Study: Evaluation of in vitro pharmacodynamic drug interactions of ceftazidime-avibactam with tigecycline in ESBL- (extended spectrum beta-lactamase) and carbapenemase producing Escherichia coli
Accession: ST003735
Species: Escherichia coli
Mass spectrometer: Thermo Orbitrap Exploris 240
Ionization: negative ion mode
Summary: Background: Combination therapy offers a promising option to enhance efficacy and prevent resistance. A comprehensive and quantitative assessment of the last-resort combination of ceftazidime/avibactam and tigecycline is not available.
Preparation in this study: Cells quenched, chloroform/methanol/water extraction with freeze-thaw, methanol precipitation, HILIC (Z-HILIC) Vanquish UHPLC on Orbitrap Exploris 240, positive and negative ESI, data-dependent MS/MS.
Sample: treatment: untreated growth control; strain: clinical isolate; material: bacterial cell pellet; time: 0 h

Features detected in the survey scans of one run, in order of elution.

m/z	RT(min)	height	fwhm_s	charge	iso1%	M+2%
470.9876	9.04	1.1e5	10	-	-	-
282.2519	9.04	1.0e5	9	-	-	-
127.0029	9.04	9.5e4	9	-	-	-
427.0190	9.05	2.3e5	16	-	-	-
821.0019	9.05	2.2e5	8	-	-	-
568.0095	9.05	1.4e5	6	-	-	-
448.0369	9.05	1.3e5	6	-	-	-
390.0011	9.06	4.2e5	8	-	-	-
345.0159	9.06	2.9e5	13	-	-	-
241.0807	9.08	5.0e5	5	-	-	-
159.0776	9.08	4.2e5	6	-	-	-
142.0232	9.08	1.9e5	8	-	-	-
323.0838	9.08	1.9e5	3	-	-	-
76.2564	9.08	1.5e5	3	-	-	-
307.9976	9.08	1.4e5	6	-	-	-
61.9884	9.09	1.4e6	11	-	-	-
405.0871	9.09	1.5e5	3	-	-	-
802.0152	9.09	8.7e4	8	-	-	-
492.9907	9.10	1.3e5	16	-	-	-
375.1795	9.10	1.2e5	19	-	-	-
487.0902	9.10	9.7e4	3	-	-	-
634.9936	9.10	8.6e4	9	-	-	-
451.0805	9.11	1.1e5	8	-	-	-
615.0856	9.12	9.3e4	7	-	-	-
206.0718	9.12	7.1e4	6	-	-	-
513.1273	9.13	7.8e4	6	-	-	-
531.0766	9.13	7.4e4	7	-	-	-
466.0511	9.13	7.2e4	8	-	-	-
436.0615	9.14	1.4e5	14	-	-	-
206.0387	9.14	1.3e5	9	-	-	-
354.0585	9.14	1.3e5	14	-	-	-
180.0232	9.14	1.2e5	10	-	-	-
285.0673	9.14	8.6e4	7	-	-	-
143.0238	9.14	8.5e4	5	-	-	-
595.1304	9.14	7.5e4	4	-	-	-
207.0421	9.15	2.0e6	9	-	-	-
267.1181	9.15	1.4e6	6	-	-	-
450.0771	9.15	1.3e6	8	-	-	-
368.0742	9.15	1.3e6	9	1	9	-
286.0707	9.15	1.1e6	9	1	5	-
532.0798	9.15	8.6e5	8	1	11	-
203.0643	9.15	3.9e5	9	-	-	-
696.0854	9.15	3.3e5	7	1	13	-
190.0520	9.15	2.7e5	18	-	-	-
431.1247	9.15	1.0e5	5	-	-	-
600.0672	9.15	9.1e4	7	-	-	-
349.1213	9.15	9.0e4	4	-	-	-
297.2437	9.15	8.2e4	140	-	-	-
614.0825	9.16	5.3e5	7	-	-	-
76.0315	9.16	2.7e5	11	-	-	-
121.0612	9.16	2.6e5	12	-	-	-
266.1148	9.16	2.0e5	6	-	-	-
778.0882	9.16	1.9e5	6	-	-	-
518.0640	9.16	1.2e5	8	-	-	-
552.9907	9.16	1.1e5	14	-	-	-
548.0539	9.16	1.0e5	7	-	-	-
200.0542	9.16	1.0e5	9	-	-	-
449.0737	9.16	9.6e4	7	-	-	-
860.0906	9.16	7.1e4	5	-	-	-
61.9884	9.17	1.3e6	3	-	-	-
140.9954	9.17	3.6e5	3	-	-	-
367.0708	9.17	1.1e5	8	-	-	-
141.0627	9.17	8.8e4	4	-	-	-
118.0511	9.17	7.4e4	11	-	-	-
299.0063	9.18	1.9e5	43	-	-	-
141.0134	9.19	5.7e5	8	-	-	-
170.0920	9.19	1.4e5	228	-	-	-
73.0296	9.20	4.0e5	26	-	-	-
388.9851	9.20	1.1e5	18	-	-	-
266.0785	9.22	2.3e5	13	-	-	-
61.9884	9.23	1.8e6	3	-	-	-
119.0171	9.23	6.9e5	17	-	-	-
352.2136	9.23	2.3e5	22	1	25	-
253.1447	9.23	9.6e4	21	-	-	-
235.1216	9.23	8.9e4	21	-	-	-
140.9943	9.24	3.8e5	5	-	-	-
141.0208	9.25	5.2e5	13	-	-	-
85.0296	9.25	3.0e5	5	-	-	-
448.1503	9.25	9.4e4	9	-	-	-
179.0383	9.26	4.8e5	32	-	-	-
688.4918	9.26	1.2e5	10	1	46	-
267.0720	9.26	9.4e4	14	-	-	-
258.1824	9.26	8.2e4	6	-	-	-
61.9884	9.27	1.9e6	4	-	-	-
307.0677	9.27	3.3e5	7	1	10	-
303.0340	9.27	1.9e5	10	-	-	-
294.1793	9.27	1.0e5	17	-	-	-
266.0744	9.27	9.5e4	22	-	-	-
167.0328	9.27	8.2e4	10	-	-	-
453.1260	9.27	8.2e4	9	-	-	-
222.0305	9.28	2.6e5	13	1	10	-
367.0894	9.28	1.8e5	8	-	-	-
388.0745	9.28	8.9e4	7	-	-	-
116.9726	9.30	4.3e5	12	-	-	-
85.0296	9.30	3.5e5	7	-	-	-
493.0846	9.30	8.1e4	9	-	-	-
61.0181	9.31	2.3e6	11	-	-	-
276.9919	9.31	9.1e4	14	-	-	-
143.9916	9.32	7.5e5	7	-	-	-
358.9955	9.32	1.9e5	10	-	-	-
61.0183	9.33	2.1e6	2	-	-	-
323.0447	9.33	2.7e5	14	-	-	-
156.9910	9.35	8.6e5	18	-	-	-
141.0398	9.35	3.0e5	4	-	-	-
425.0589	9.36	7.7e4	10	-	-	-
119.0171	9.37	6.0e5	9	-	-	-
158.9892	9.38	8.3e4	72	-	-	-
130.0875	9.38	7.5e4	174	-	-	-
140.9947	9.39	2.4e5	5	-	-	-
61.9884	9.40	2.2e6	3	-	-	-
146.9661	9.40	1.2e6	6	-	-	-
141.0135	9.41	3.4e5	8	-	-	-
141.0405	9.42	2.1e5	11	-	-	-
156.9910	9.43	8.4e5	4	1	5	1
140.9937	9.43	2.1e5	4	-	-	-
83.0252	9.44	4.5e5	16	-	-	-
119.0172	9.44	4.5e5	11	-	-	-
158.9393	9.45	2.9e5	24	-	-	-
122.0646	9.46	7.7e5	6	-	-	-
85.9997	9.46	7.8e4	140	-	-	-
156.9910	9.47	8.5e5	6	1	5	-
129.9760	9.47	1.9e5	17	-	-	-
140.9941	9.47	1.7e5	7	-	-	-
83.0252	9.48	4.9e5	2	-	-	-
169.0557	9.48	7.5e4	11	-	-	-
251.0593	9.49	7.4e4	24	-	-	-
140.9950	9.50	1.5e5	2	-	-	-
134.0474	9.50	1.0e5	93	-	-	-
61.0182	9.52	2.0e6	3	-	-	-
73.0296	9.52	3.9e5	9	-	-	-
83.0252	9.53	5.1e5	15	-	-	-
106.0412	9.55	8.7e4	10	-	-	-
61.0181	9.57	2.1e6	10	-	-	-
156.9910	9.57	8.4e5	6	-	-	-
91.0303	9.57	7.8e4	41	-	-	-
141.0135	9.60	2.1e5	10	-	-	-
140.9943	9.61	1.5e5	9	-	-	-
141.0385	9.61	7.5e4	3	-	-	-
61.0182	9.62	2.0e6	7	-	-	-
73.0296	9.62	3.4e5	2	-	-	-
203.0233	9.62	1.2e5	38	-	-	-
141.0205	9.63	1.6e5	14	-	-	-
141.0410	9.63	8.4e4	4	-	-	-
61.0181	9.66	2.0e6	7	-	-	-
201.0257	9.66	9.0e5	140	-	-	-
156.9910	9.67	8.1e5	4	-	-	-
142.0204	9.68	9.0e5	4	-	-	-
73.0296	9.69	3.5e5	4	-	-	-
77.0285	9.71	1.5e5	2	-	-	-
140.9951	9.71	1.0e5	5	-	-	-
74.0248	9.72	7.9e4	3	-	-	-
202.0265	9.73	1.1e5	138	-	-	-
121.9442	9.75	7.4e4	39	-	-	-
61.0181	9.78	2.0e6	3	-	-	-
77.0285	9.78	1.9e6	3	-	-	-
162.0062	9.78	1.7e5	6	-	-	-
88.0405	9.78	1.2e5	66	-	-	-
156.0280	9.78	8.1e4	7	-	-	-
159.0317	9.79	3.7e5	7	1	3	-
119.9471	9.79	2.4e5	39	-	-	-
74.0248	9.80	4.7e5	5	1	3	3
172.9581	9.80	2.9e5	106	-	-	-
455.0978	9.80	8.4e4	8	1	30	-
116.9726	9.81	1.2e5	21	-	-	-
388.0744	9.81	1.1e5	16	-	-	-
244.1668	9.81	9.2e4	8	1	15	-
145.0620	9.84	1.7e6	3	-	-	-
320.0477	9.85	1.2e5	20	-	-	-
73.0296	9.86	3.6e5	11	-	-	-
293.0287	9.86	1.1e5	18	-	-	-
61.0181	9.87	2.1e6	10	-	-	-
230.0396	9.87	1.2e6	7	1	5	2
179.0563	9.87	1.9e5	16	1	7	-
309.0682	9.87	1.1e5	7	1	13	-
313.1132	9.87	1.1e5	5	-	-	-
203.0206	9.87	8.0e4	7	-	-	-
145.0620	9.88	2.2e6	4	1	6	1
227.0651	9.88	5.9e5	7	1	7	-
83.0252	9.88	4.5e5	4	-	-	-
141.0206	9.88	1.2e5	16	-	-	-
391.0718	9.88	7.2e4	8	1	17	-
89.0245	9.89	3.5e5	9	-	-	-
180.9238	9.89	9.8e4	56	-	-	-
83.0251	9.93	4.1e5	14	-	-	-
73.0296	9.95	3.6e5	4	-	-	-
61.0182	9.97	2.0e6	4	-	-	-
60.0181	9.97	8.2e4	3	-	-	-
106.0412	9.98	1.2e5	3	-	-	-
155.0019	9.99	2.8e5	80	-	-	-
141.0405	9.99	7.1e4	11	-	-	-
125.0433	10.00	3.8e5	5	1	4	-
73.0296	10.00	3.7e5	6	-	-	-
134.8650	10.00	1.6e5	102	-	-	-
89.0245	10.01	3.6e5	27	-	-	-
242.0856	10.01	1.2e5	15	-	-	-
61.0181	10.02	2.1e6	3	-	-	-
130.9923	10.02	1.5e5	7	-	-	-
284.1365	10.02	1.1e5	6	1	16	-
143.9916	10.02	8.9e4	10	-	-	-
136.8634	10.02	7.9e4	43	-	-	-
134.8663	10.03	1.0e5	99	-	-	-
61.0181	10.04	2.0e6	3	-	-	-
235.9738	10.05	1.4e5	128	1	9	-
102.0562	10.05	1.0e5	12	-	-	-
132.8680	10.07	2.9e5	39	-	-	-
65.0146	10.07	1.5e5	75	-	-	-
108.0425	10.09	9.9e5	2	-	-	-
784.1494	10.09	7.3e4	6	1	37	-
250.9817	10.10	1.3e5	53	-	-	-
232.9249	10.10	9.0e4	85	-	-	-
73.0296	10.11	3.7e5	6	-	-	-
203.0233	10.11	1.1e5	101	-	-	-
61.0181	10.13	2.0e6	4	-	-	-
190.0457	10.14	7.5e5	9	-	-	-
245.0601	10.14	4.4e5	28	-	-	-
251.0774	10.14	2.0e5	6	1	11	-
160.0825	10.15	2.3e6	20	-	-	-
239.0743	10.15	8.4e5	6	-	-	-
291.1142	10.15	2.0e5	8	-	-	-
154.0624	10.15	1.8e5	22	1	9	-
272.0488	10.15	8.2e4	11	-	-	-
159.0792	10.15	7.3e4	17	-	-	-
77.0286	10.16	5.4e5	6	-	-	-
155.0019	10.16	3.1e5	11	-	-	-
107.0392	10.16	1.1e5	7	-	-	-
282.0078	10.16	9.9e4	6	-	-	-
61.0182	10.17	2.0e6	11	-	-	-
83.0252	10.17	3.4e5	9	-	-	-
166.0012	10.17	1.6e5	11	-	-	-
278.0007	10.18	9.2e4	51	-	-	-
106.0412	10.18	8.2e4	3	-	-	-
61.0182	10.22	1.9e6	5	-	-	-
73.0296	10.22	3.8e5	16	-	-	-
156.9910	10.24	6.7e5	4	-	-	-
259.1301	10.25	1.7e5	6	1	13	-
155.0019	10.27	3.3e5	6	-	-	-
61.0182	10.29	1.9e6	4	-	-	-
108.0426	10.29	1.0e6	6	-	-	-
321.0497	10.30	2.0e5	8	1	9	-
377.0924	10.30	1.1e5	64	-	-	-
61.0181	10.33	2.0e6	4	-	-	-
142.0204	10.33	3.6e5	24	1	3	-
60.0180	10.35	8.5e4	4	-	-	-
156.9910	10.38	6.7e5	9	-	-	-
136.8634	10.38	7.4e4	6	-	-	-
61.0181	10.39	2.0e6	4	-	-	-
237.0618	10.39	1.6e5	24	1	12	-
401.1307	10.39	9.1e4	6	1	19	-
264.1467	10.44	7.7e4	7	1	23	-
146.9661	10.45	2.3e6	3	-	-	-
61.0181	10.49	2.0e6	4	-	-	-
156.9910	10.49	6.5e5	9	-	-	-
259.1301	10.50	2.2e5	8	1	10	-
256.1305	10.51	2.1e5	6	1	13	-
136.8633	10.51	7.2e4	3	-	-	-
61.0182	10.52	1.9e6	3	-	-	-
131.0351	10.53	2.1e5	7	1	6	-
61.0182	10.55	2.0e6	14	-	-	-
179.0383	10.56	1.2e5	4	-	-	-
146.9660	10.59	2.0e6	2	-	-	-
116.9287	10.60	2.8e5	10	-	-	-
127.0015	10.62	3.8e5	3	-	-	-
156.9911	10.63	6.0e5	4	-	-	-
127.0014	10.65	4.1e5	3	-	-	-
73.0296	10.65	4.0e5	14	-	-	-
174.0886	10.68	8.2e4	6	-	-	-
92.0476	10.71	1.2e5	32	-	-	-
146.9661	10.74	2.2e6	6	-	-	-
134.8948	10.74	2.5e5	14	-	-	-
61.0182	10.75	1.9e6	2	-	-	-
156.9911	10.75	6.4e5	6	-	-	-
127.0014	10.77	3.4e5	9	-	-	-
116.9287	10.77	2.9e5	9	-	-	-
330.0613	10.81	8.2e4	9	1	13	-
61.0181	10.83	2.0e6	4	-	-	-
156.9910	10.84	6.4e5	6	-	-	-
131.0351	10.84	3.5e5	8	-	-	-
89.0245	10.88	3.0e5	10	-	-	-
146.9661	10.89	2.1e6	4	-	-	-
61.0182	10.89	2.0e6	4	-	-	-
276.0233	10.89	3.3e5	80	-	-	-
83.0252	10.90	3.0e5	29	-	-	-
156.9911	10.91	6.2e5	4	-	-	-
131.0352	10.91	3.9e5	4	-	-	-
410.5642	10.92	1.4e5	6	2	31	-
156.9911	10.95	6.1e5	7	-	-	-
61.0182	10.96	2.0e6	7	-	-	-
245.1145	10.96	1.8e5	6	1	10	-
106.0412	10.96	9.5e4	2	-	-	-
288.1203	10.97	3.9e5	7	1	12	-
278.0187	10.97	1.4e5	78	-	-	-
131.0352	10.98	3.8e5	4	-	-	-
160.0825	11.00	5.2e5	6	-	-	-
132.8680	11.01	2.6e5	32	-	-	-
249.0553	11.02	4.5e5	7	1	9	4
61.0182	11.04	2.0e6	3	-	-	-
217.0032	11.05	7.6e5	144	-	-	-
146.9661	11.06	2.3e6	16	-	-	-
116.9287	11.09	4.5e5	25	-	-	-
156.9911	11.10	5.9e5	5	-	-	-
127.0015	11.13	2.9e5	5	-	-	-
179.0384	11.13	1.3e5	34	-	-	-
156.9911	11.16	5.6e5	14	-	-	-
155.0020	11.16	4.3e5	29	-	-	-
208.9348	11.18	1.4e5	77	-	-	-
179.0383	11.19	1.3e5	3	-	-	-
272.8834	11.20	1.4e5	21	-	-	-
210.9318	11.20	7.9e4	68	-	-	-
160.0825	11.21	7.4e5	21	-	-	-
116.9287	11.21	4.7e5	6	-	-	-
410.0623	11.21	9.6e4	12	-	-	-
328.0588	11.25	1.1e6	9	1	10	4
179.0383	11.25	1.4e5	5	-	-	-
61.0181	11.26	2.3e6	6	-	-	-
307.0747	11.26	4.4e5	6	-	-	-
344.0329	11.26	3.4e5	9	1	8	23
272.0890	11.26	3.1e5	6	1	14	-
613.1602	11.26	3.1e5	4	1	20	-
635.1422	11.26	2.8e5	6	1	21	-
675.1213	11.26	1.8e5	6	1	27	-
325.9912	11.26	1.1e5	4	-	-	-
288.0663	11.26	1.1e5	6	1	16	-
657.1244	11.26	1.1e5	7	1	21	-
76.5199	11.26	1.0e5	6	-	-	-
653.1394	11.27	6.1e5	5	1	23	4
406.0025	11.27	5.2e5	4	1	13	5
187.0250	11.27	3.4e5	4	1	9	-
332.1467	11.27	1.9e5	5	1	27	-
693.1184	11.27	9.8e4	6	1	26	-
245.1145	11.28	2.0e6	6	1	11	-
347.0532	11.28	1.5e5	7	-	-	-
73.0296	11.29	4.5e5	29	-	-	-
428.0594	11.29	3.2e5	10	1	14	-
444.0334	11.29	9.9e4	9	-	-	-
697.1032	11.29	7.9e4	8	1	31	-
309.1095	11.30	1.6e5	5	1	19	-
256.1305	11.30	1.1e5	6	-	-	-
160.9116	11.31	2.7e5	2	-	-	-
664.1177	11.31	8.2e4	5	1	27	-
61.0181	11.32	2.1e6	2	-	-	-
146.9661	11.32	7.2e5	3	-	-	-
194.9060	11.33	1.3e6	18	-	-	-
167.8778	11.33	8.3e5	5	-	-	-
155.0019	11.33	4.9e5	22	-	-	-
158.9120	11.33	2.9e5	5	-	-	-
171.8745	11.33	2.5e5	4	-	-	-
169.8749	11.33	2.4e5	5	-	-	-
179.0383	11.33	1.6e5	6	-	-	-
235.9538	11.33	9.3e4	7	-	-	-
61.0182	11.34	2.0e6	3	-	-	-
169.8774	11.34	7.1e5	6	-	-	-
123.9022	11.34	1.5e5	123	-	-	-
110.9854	11.34	1.0e5	11	-	-	-
146.9661	11.36	1.1e6	4	-	-	-
272.8834	11.36	1.5e5	8	-	-	-
146.0460	11.37	2.0e5	2	-	-	-
208.9348	11.37	1.5e5	7	-	-	-
245.0601	11.37	9.5e4	4	-	-	-
250.9817	11.37	8.3e4	7	-	-	-
313.9312	11.37	7.5e4	6	-	-	-
61.0182	11.39	2.0e6	3	-	-	-
136.8918	11.41	4.9e5	16	-	-	-
231.0236	11.41	2.6e5	4	-	-	-
134.8948	11.42	1.5e6	16	-	-	-
135.8950	11.42	1.8e5	6	-	-	-
176.8435	11.42	9.1e4	35	-	-	-
178.8432	11.42	8.2e4	33	-	-	-
128.0355	11.43	4.8e5	3	-	-	-
662.6032	11.43	2.0e5	4	-	-	-
133.0522	11.43	1.9e5	2	-	-	-
744.1049	11.43	1.4e5	6	1	34	-
121.0297	11.43	1.2e5	48	-	-	-
540.0540	11.44	2.0e6	6	1	18	3
73.5677	11.44	1.9e5	4	-	-	-
194.9971	11.44	9.7e4	4	-	-	-
237.0618	11.44	9.4e4	6	-	-	-
61.0181	11.45	2.2e6	9	-	-	-
735.1101	11.45	1.0e5	6	2	63	-
406.0025	11.45	1.0e5	6	-	-	-
89.0245	11.46	3.6e5	60	-	-	-
387.2256	11.46	1.4e5	6	1	19	-
809.1545	11.48	2.8e5	6	1	34	-
306.0404	11.48	1.4e5	8	-	-	-
814.1718	11.48	8.4e4	5	1	25	-
158.9393	11.49	4.1e5	61	-	-	-
133.0144	11.49	3.1e5	16	-	-	-
831.1370	11.49	1.3e5	7	1	34	-
145.0509	11.49	1.1e5	14	-	-	-
188.9845	11.49	7.5e4	5	-	-	-
183.9709	11.50	1.8e6	8	1	4	3
245.9713	11.50	1.6e6	8	1	4	4
102.0562	11.50	1.1e6	6	1	7	-
133.0523	11.50	8.9e5	4	-	-	-
187.9843	11.50	5.1e5	7	-	-	-
106.0696	11.50	5.1e5	5	-	-	-
168.0280	11.50	5.0e5	8	-	-	-
250.9881	11.50	4.6e5	8	-	-	-
78.9591	11.50	2.4e5	4	-	-	-
808.1179	11.50	2.3e5	4	1	30	-
165.9604	11.50	2.2e5	8	-	-	-
